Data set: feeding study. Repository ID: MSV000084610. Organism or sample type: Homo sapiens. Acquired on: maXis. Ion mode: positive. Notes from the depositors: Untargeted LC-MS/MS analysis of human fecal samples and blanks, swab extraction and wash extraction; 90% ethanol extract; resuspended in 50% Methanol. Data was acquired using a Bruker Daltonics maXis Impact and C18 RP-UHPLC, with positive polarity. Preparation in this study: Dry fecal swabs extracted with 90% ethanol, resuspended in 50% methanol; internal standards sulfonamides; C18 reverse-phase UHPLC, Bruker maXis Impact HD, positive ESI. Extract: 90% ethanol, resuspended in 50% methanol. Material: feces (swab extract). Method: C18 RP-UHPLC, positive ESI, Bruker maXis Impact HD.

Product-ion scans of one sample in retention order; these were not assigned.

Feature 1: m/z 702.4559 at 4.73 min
msms <- data.frame(mz = c(116.0730, 116.1092, 123.0828, 127.0777, 130.0886, 144.1048, 145.0887, 158.1206, 159.1239, 233.1584, 365.2390, 522.3528, 540.3635, 558.3734),
  intensity = c(7, 14, 12, 8, 7, 20, 6, 100, 9, 11, 4, 8, 7, 7))

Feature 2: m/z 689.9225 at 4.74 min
msms <- data.frame(mz = c(87.0460, 89.0617, 102.0692, 124.0825, 130.0885, 133.0885, 144.0796, 144.1044, 146.0969, 155.1014, 158.1205, 166.0933, 177.1152, 221.1419),
  intensity = c(8, 53, 15, 20, 10, 100, 12, 18, 9, 10, 9, 9, 42, 10))

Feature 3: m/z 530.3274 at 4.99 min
msms <- data.frame(mz = c(88.0386, 97.0638, 123.0793, 130.0851, 131.0892, 137.0949, 151.0741, 153.0887, 177.1259, 193.1209, 233.1513, 244.1519, 289.1769, 307.1878),
  intensity = c(9, 8, 79, 100, 7, 19, 9, 7, 8, 14, 22, 9, 24, 8))

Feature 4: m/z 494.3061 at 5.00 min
msms <- data.frame(mz = c(89.0590, 97.0632, 123.0794, 124.0813, 130.0849, 133.0849, 137.0946, 233.1511, 245.1519, 258.1833, 261.1070, 287.1613, 312.1929, 313.1791),
  intensity = c(8, 8, 100, 10, 23, 14, 9, 22, 11, 8, 12, 13, 15, 8))

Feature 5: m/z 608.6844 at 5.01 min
msms <- data.frame(mz = c(73.0269, 80.0527, 87.0417, 89.0574, 102.0648, 124.0766, 133.0820, 146.0900, 155.0950, 177.1068, 180.0970, 221.1317, 303.1615, 484.2290),
  intensity = c(14, 13, 14, 69, 35, 35, 100, 13, 10, 37, 56, 7, 32, 8))

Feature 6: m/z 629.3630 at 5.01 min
msms <- data.frame(mz = c(73.0266, 80.0521, 87.0416, 89.0572, 102.0646, 124.0770, 133.0820, 144.0727, 146.0899, 155.0944, 166.0854, 177.1072, 188.0974, 221.1320),
  intensity = c(9, 7, 13, 58, 21, 25, 100, 22, 12, 10, 14, 52, 10, 17))

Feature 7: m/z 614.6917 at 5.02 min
msms <- data.frame(mz = c(73.0271, 80.0523, 87.0415, 89.0576, 102.0649, 103.0362, 124.0771, 133.0820, 144.0736, 146.0897, 155.0949, 166.0852, 177.1067, 221.1321),
  intensity = c(9, 14, 13, 75, 28, 11, 30, 100, 17, 16, 11, 12, 47, 12))

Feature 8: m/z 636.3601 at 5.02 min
msms <- data.frame(mz = c(73.0262, 80.0522, 87.0417, 89.0573, 102.0647, 124.0772, 133.0820, 144.0728, 146.0892, 155.0942, 166.0850, 175.0910, 177.1070, 221.1318),
  intensity = c(7, 9, 11, 56, 24, 25, 100, 14, 12, 12, 12, 6, 45, 12))

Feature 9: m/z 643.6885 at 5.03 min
msms <- data.frame(mz = c(80.0524, 87.0417, 89.0573, 102.0648, 113.0566, 124.0771, 133.0821, 144.0727, 146.0893, 155.0941, 166.0850, 177.1071, 188.0979, 221.1312),
  intensity = c(7, 9, 59, 20, 8, 25, 100, 27, 11, 10, 18, 53, 9, 17))

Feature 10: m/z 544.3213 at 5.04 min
msms <- data.frame(mz = c(84.0770, 87.0402, 97.0599, 100.0710, 102.0501, 102.0865, 123.0745, 137.0895, 144.0948, 145.0982, 162.1041, 233.1425, 289.1657),
  intensity = c(4, 5, 2, 3, 15, 10, 16, 3, 100, 8, 2, 10, 3))

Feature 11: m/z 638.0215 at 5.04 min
msms <- data.frame(mz = c(73.0253, 80.0508, 87.0403, 89.0556, 102.0628, 124.0746, 131.0640, 133.0794, 134.0827, 144.0700, 146.0865, 155.0913, 177.1034, 221.1271),
  intensity = c(13, 15, 14, 70, 31, 32, 5, 100, 7, 7, 15, 10, 38, 7))

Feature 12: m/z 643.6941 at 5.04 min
msms <- data.frame(mz = c(73.0250, 80.0507, 87.0397, 89.0555, 102.0626, 113.0547, 124.0746, 133.0795, 144.0700, 146.0864, 155.0909, 166.0820, 177.1035, 221.1281),
  intensity = c(7, 10, 11, 63, 22, 8, 27, 100, 23, 13, 9, 17, 58, 14))
